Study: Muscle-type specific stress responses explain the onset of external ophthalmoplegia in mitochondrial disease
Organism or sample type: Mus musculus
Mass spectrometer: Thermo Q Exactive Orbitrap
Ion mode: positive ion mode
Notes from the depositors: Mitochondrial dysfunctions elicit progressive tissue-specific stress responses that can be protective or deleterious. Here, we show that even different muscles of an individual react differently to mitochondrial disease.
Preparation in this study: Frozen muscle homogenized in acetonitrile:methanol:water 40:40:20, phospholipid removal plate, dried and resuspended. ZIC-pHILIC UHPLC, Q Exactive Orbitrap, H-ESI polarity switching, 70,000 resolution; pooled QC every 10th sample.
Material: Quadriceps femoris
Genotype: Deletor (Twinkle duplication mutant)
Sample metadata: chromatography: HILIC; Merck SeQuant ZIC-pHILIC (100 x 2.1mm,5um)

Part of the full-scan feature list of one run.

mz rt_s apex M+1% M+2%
526.361 108 9.8e5 69 -
663.454 108 8.1e5 41 -
621.310 108 7.6e5 34 -
719.424 108 6.5e5 42 -
468.441 108 4.0e5 - -
462.322 108 3.5e5 - -
338.325 108 3.5e5 - -
322.212 108 3.3e5 - -
659.287 108 3.3e5 - -
497.207 108 3.2e5 - -
540.029 108 2.9e5 - -
578.040 108 2.8e5 152 -
357.147 108 2.7e5 - -
435.207 108 2.4e5 - -
417.159 108 2.3e5 - -
414.357 108 2.2e5 - -
421.329 108 2.1e5 - -
384.208 108 1.8e5 - -
488.394 108 1.8e5 - -
363.287 108 1.7e5 - -
730.463 108 1.6e5 - -
379.228 108 1.6e5 - -
506.254 109 1.7e6 - -
502.317 109 9.9e5 - -
583.377 109 6.5e5 67 -
570.458 109 5.3e5 - -
391.283 109 4.2e5 - -
469.176 109 3.9e5 - -
338.363 109 3.1e5 - -
371.316 109 3.1e5 - -
713.422 109 3.1e5 - -
614.484 109 3.0e5 - -
667.950 109 2.8e5 - -
399.347 109 2.7e5 - -
421.309 109 2.7e5 - -
388.342 109 2.1e5 - -
487.262 109 1.9e5 - -
416.374 109 1.8e5 - -
413.363 109 1.7e5 - -
428.374 109 1.6e5 - -
489.227 110 8.0e5 40 -
404.283 110 5.9e5 - -
408.308 110 4.6e5 - -
462.146 110 4.4e5 - -
370.269 110 3.0e5 - -
426.265 110 2.7e5 - -
309.279 110 2.0e5 - -
377.303 110 1.8e5 - -
329.243 112 2.7e6 20 -
343.222 112 2.3e6 - -
399.251 112 7.1e5 - -
341.269 112 6.7e5 - -
383.214 112 5.8e5 - -
341.204 112 5.1e5 - -
742.636 112 4.4e5 - -
485.289 112 4.4e5 - -
659.519 112 3.1e5 - -
315.227 112 3.0e5 - -
339.289 112 2.8e5 - -
526.314 112 2.4e5 - -
315.205 112 2.4e5 - -
510.319 112 2.4e5 - -
607.465 112 2.4e5 - -
358.332 112 1.9e5 - -
198.185 112 1.8e5 - -
367.321 112 1.7e5 - -
360.324 113 2.9e6 26 -
355.368 113 2.8e6 23 -
345.237 113 2.0e6 21 -
253.253 113 1.7e6 21 -
599.391 113 1.7e6 36 -
327.289 113 1.3e6 24 -
439.246 113 1.2e6 29 -
283.263 113 1.2e6 - -
311.258 113 1.0e6 - -
342.238 113 8.9e5 - -
355.284 113 8.6e5 - -
482.405 113 8.4e5 39 -
440.410 113 8.3e5 - -
334.311 113 8.3e5 - -
358.295 113 8.2e5 - -
330.300 113 7.0e5 - -
526.431 113 6.3e5 35 -
349.271 113 6.0e5 - -
325.274 113 5.7e5 - -
354.337 113 5.0e5 - -
343.284 113 4.9e5 - -
372.311 113 4.6e5 - -
507.256 113 4.6e5 - -
335.256 113 4.6e5 - -
355.321 113 4.2e5 - -
357.300 113 3.5e5 - -
385.230 113 3.5e5 - -
446.348 113 3.4e5 - -
503.320 113 3.3e5 - -
65.019 113 3.0e5 - -
377.267 113 2.7e5 - -
235.242 113 2.6e5 - -
57.069 113 2.6e5 - -
400.342 113 2.6e5 - -
366.300 113 2.6e5 - -
531.269 113 2.5e5 - -
383.316 113 2.2e5 - -
351.289 113 2.0e5 - -
310.311 114 2.5e6 20 -
352.321 114 2.4e6 27 -
313.274 114 2.4e6 19 12
285.243 114 1.9e6 17 -
430.244 114 1.8e6 25 -
376.342 114 1.7e6 22 -
263.237 114 1.6e6 23 -
344.316 114 1.3e6 23 -
390.312 114 1.2e6 33 48
317.207 114 1.1e6 - -
395.277 114 1.0e6 - -
438.379 114 9.8e5 31 -
327.253 114 9.6e5 - -
344.279 114 9.6e5 - -
585.375 114 8.3e5 37 -
460.253 114 7.5e5 - -
462.343 114 7.4e5 38 -
455.334 114 6.8e5 - -
341.305 114 6.7e5 - -
450.379 114 6.6e5 - -
323.257 114 6.4e5 - -
444.332 114 5.9e5 - -
394.353 114 5.6e5 - -
245.226 114 5.4e5 - -
337.274 114 5.2e5 - -
386.326 114 4.9e5 - -
385.249 114 4.7e5 - -
420.332 114 4.5e5 - -
303.232 114 4.4e5 - -
386.196 114 4.4e5 - -
318.301 114 3.9e5 - -
348.274 114 3.8e5 - -
325.140 114 3.7e5 - -
363.251 114 3.7e5 - -
427.305 114 3.7e5 - -
372.347 114 3.0e5 - -
378.265 114 2.9e5 - -
420.275 114 2.7e5 - -
265.253 114 2.5e5 - -
379.282 114 2.4e5 - -
571.461 114 2.4e5 - -
173.133 114 2.3e5 - -
385.331 114 2.1e5 - -
385.194 114 2.0e5 - -
348.311 115 2.7e6 - -
331.284 115 2.5e6 - -
335.219 115 2.4e6 21 -
253.216 115 2.0e6 18 -
359.316 115 9.3e5 - -
636.593 115 7.4e5 53 -
316.248 115 7.3e5 - -
302.269 115 7.1e5 - -
353.230 115 7.1e5 - -
425.288 115 6.0e5 - -
283.283 115 5.8e5 - -
325.216 115 5.7e5 - -
344.225 115 5.5e5 - -
366.373 115 5.2e5 - -
105.070 115 5.0e5 - -
299.276 115 4.1e5 - -
374.303 115 3.8e5 - -
365.267 115 3.6e5 - -
647.645 115 3.6e5 - -
451.303 115 3.6e5 - -
424.363 115 3.4e5 - -
482.325 115 3.0e5 - -
350.327 115 2.9e5 - -
718.631 115 2.9e5 - -
368.316 115 2.8e5 - -
415.342 115 2.5e5 - -
484.384 115 2.4e5 - -
429.321 115 2.2e5 - -
329.211 115 2.1e5 - -
353.266 116 2.9e6 - -
323.221 116 1.4e6 - -
309.242 116 1.0e6 29 -
299.222 116 9.9e5 - -
315.191 116 8.6e5 - -
319.225 116 7.2e5 - -
235.206 116 5.1e5 - -
343.248 116 4.9e5 - -
225.221 116 4.7e5 - -
357.200 116 4.6e5 - -
349.235 116 3.6e5 - -
460.327 116 3.3e5 - -
412.295 116 3.1e5 - -
445.316 116 3.0e5 - -
380.337 116 2.6e5 - -
279.232 117 2.3e6 20 -
339.154 117 1.2e6 - -
329.269 117 1.2e6 - -
346.295 117 7.9e5 - -
332.279 117 7.2e5 - -
390.322 117 5.6e5 - -
265.178 117 5.5e5 - -
346.258 117 5.1e5 - -
351.252 117 4.8e5 - -
317.173 117 4.1e5 - -
215.143 117 3.8e5 - -
263.201 117 3.2e5 - -
293.248 117 2.2e5 - -
347.220 117 2.2e5 - -
285.206 119 2.5e6 20 -
337.235 119 2.0e6 17 -
314.269 119 1.5e6 - -
307.188 119 1.3e6 - -
298.274 119 1.1e6 - -
325.237 119 1.1e6 - -
257.211 119 1.0e6 - -
344.243 119 8.5e5 - -
292.227 119 7.2e5 - -
367.246 119 5.4e5 - -
333.204 119 5.3e5 - -
376.319 119 5.2e5 - -
349.314 119 5.2e5 - -
362.290 119 5.0e5 - -
373.295 119 4.8e5 - -
267.232 119 4.8e5 - -
619.613 119 4.7e5 - -
381.202 119 4.4e5 - -
301.238 119 4.4e5 - -
339.216 119 4.2e5 - -
350.232 119 3.9e5 - -
643.289 119 3.7e5 - -
374.196 119 3.7e5 - -
312.217 119 3.6e5 - -
350.305 119 3.5e5 - -
372.238 119 3.5e5 - -
381.261 119 2.9e5 - -
302.233 120 2.3e6 13 -
267.196 120 2.1e6 23 -
309.206 120 2.1e6 17 -
311.222 120 1.6e6 23 -
317.269 120 1.6e6 - -
315.253 120 1.5e6 - -
307.226 120 1.4e6 - -
459.247 120 1.3e6 - -
339.251 120 1.3e6 - -
271.190 120 1.3e6 - -
277.216 120 1.3e6 31 -
243.195 120 1.2e6 - -
295.190 120 1.0e6 - -
289.180 120 8.9e5 - -
321.205 120 8.3e5 - -
328.248 120 7.6e5 - -
249.185 120 7.1e5 - -
279.158 120 7.1e5 - -
467.299 120 6.9e5 - -
293.173 120 6.9e5 - -
331.248 120 6.8e5 - -
358.259 120 6.8e5 - -
279.194 120 6.7e5 - -
418.280 120 6.6e5 - -
325.200 120 6.5e5 - -
351.215 120 6.2e5 - -
251.201 120 6.1e5 - -
354.270 120 5.8e5 - -
352.247 120 5.4e5 - -
360.274 120 5.4e5 - -
327.217 120 4.8e5 - -
297.206 120 4.5e5 - -
331.189 120 4.5e5 - -
379.147 120 4.4e5 - -
311.185 120 4.4e5 - -
372.274 120 4.3e5 - -
332.288 120 4.2e5 - -
423.274 120 4.2e5 - -
436.269 120 4.1e5 - -
312.253 120 4.0e5 - -
337.200 120 3.6e5 - -
407.176 120 3.5e5 - -
328.285 120 2.9e5 - -
352.306 120 2.9e5 - -
437.253 120 2.8e5 - -
388.306 120 2.4e5 - -
282.279 121 3.0e6 - -
267.123 121 2.8e6 15 -
269.211 121 2.2e6 - -
258.243 121 1.7e6 - -
329.280 121 1.2e6 - -
294.243 121 1.2e6 24 -
288.217 121 1.0e6 - -
229.180 121 9.2e5 - -
283.227 121 9.0e5 - -
253.180 121 8.3e5 - -
281.211 121 7.6e5 - -
315.195 121 6.8e5 - -
287.222 121 6.6e5 - -
283.190 121 6.4e5 - -
255.232 121 6.0e5 - -
300.217 121 5.4e5 - -
286.238 121 5.2e5 - -
203.143 121 5.0e5 - -
357.311 121 4.7e5 - -
320.257 121 4.5e5 - -
288.181 121 4.4e5 - -
357.170 121 4.4e5 - -
328.212 121 4.3e5 - -
239.201 121 4.2e5 - -
251.163 121 3.8e5 - -
306.243 121 3.6e5 - -
379.247 121 3.6e5 - -
440.358 121 3.2e5 - -
388.233 121 3.2e5 - -
265.216 121 3.2e5 - -
344.207 121 3.1e5 - -
342.264 121 3.1e5 - -
485.359 122 2.9e6 30 -
322.237 122 2.0e6 27 -
296.259 122 1.8e6 22 -
280.264 122 1.7e6 21 -
393.251 122 1.4e6 - -
257.175 122 1.3e6 - -
239.164 122 1.3e6 - -
105.070 122 1.3e6 - -
278.248 122 9.1e5 - -
272.222 122 8.9e5 - -
239.128 122 8.7e5 - -
331.204 122 7.7e5 - -
255.195 122 7.6e5 - -
272.186 122 7.2e5 - -
237.112 122 6.9e5 - -
265.196 122 6.8e5 - -
281.174 122 6.7e5 - -
310.238 122 6.6e5 - -
286.201 122 6.2e5 - -
345.264 122 5.7e5 - -
306.191 122 5.7e5 - -
303.195 122 5.7e5 - -
244.186 122 5.6e5 - -
295.152 122 5.3e5 - -
305.174 122 5.0e5 - -
555.365 122 4.9e5 - -
301.180 122 4.9e5 - -
362.759 122 4.7e5 - -
421.258 122 4.6e5 - -
299.186 122 4.5e5 - -
235.169 122 4.4e5 - -
292.191 122 4.4e5 - -
256.263 122 4.2e5 - -
237.185 122 4.1e5 - -
287.164 122 3.8e5 - -
485.309 122 3.7e5 - -
439.268 122 3.6e5 - -
388.269 122 3.5e5 - -
446.238 122 3.4e5 - -
318.241 122 3.4e5 - -
263.164 122 3.3e5 - -
308.279 122 3.2e5 - -
329.232 122 3.2e5 - -
336.253 122 3.1e5 - -
277.180 122 3.0e5 - -
301.249 123 3.0e6 16 -
276.181 123 2.4e6 - -
272.258 123 2.0e6 18 -
231.123 123 1.4e6 - -
308.222 123 1.3e6 - -
360.238 123 1.2e6 - -
281.136 123 1.1e6 - -
175.112 123 1.1e6 - -
227.164 123 1.1e6 - -
121.065 123 1.0e6 - -
241.180 123 9.5e5 - -
318.228 123 8.2e5 - -
215.164 123 7.8e5 - -
548.275 123 6.4e5 - -
149.023 123 6.2e5 - -
269.175 123 6.1e5 - -
219.174 123 6.1e5 - -
332.207 123 6.0e5 - -
369.170 123 5.6e5 - -
281.102 123 5.3e5 - -
362.181 123 5.3e5 - -
320.222 123 5.1e5 - -
291.195 123 5.0e5 - -
304.212 123 4.8e5 - -
275.200 123 4.5e5 - -
223.169 123 4.4e5 - -
271.154 123 4.2e5 - -
324.253 123 4.1e5 - -
257.138 123 4.1e5 - -
323.184 123 3.8e5 - -
324.216 123 3.6e5 - -
247.154 123 3.5e5 - -
364.248 123 3.3e5 - -
245.175 123 3.2e5 - -
135.117 123 3.1e5 - -
334.236 123 3.1e5 - -
348.202 124 1.6e6 - -
259.154 124 1.5e6 - -
526.293 124 1.3e6 38 -
248.149 124 1.2e6 - -
326.254 124 7.8e5 - -
353.157 124 7.0e5 - -
608.385 124 5.8e5 - -
185.081 124 5.4e5 - -
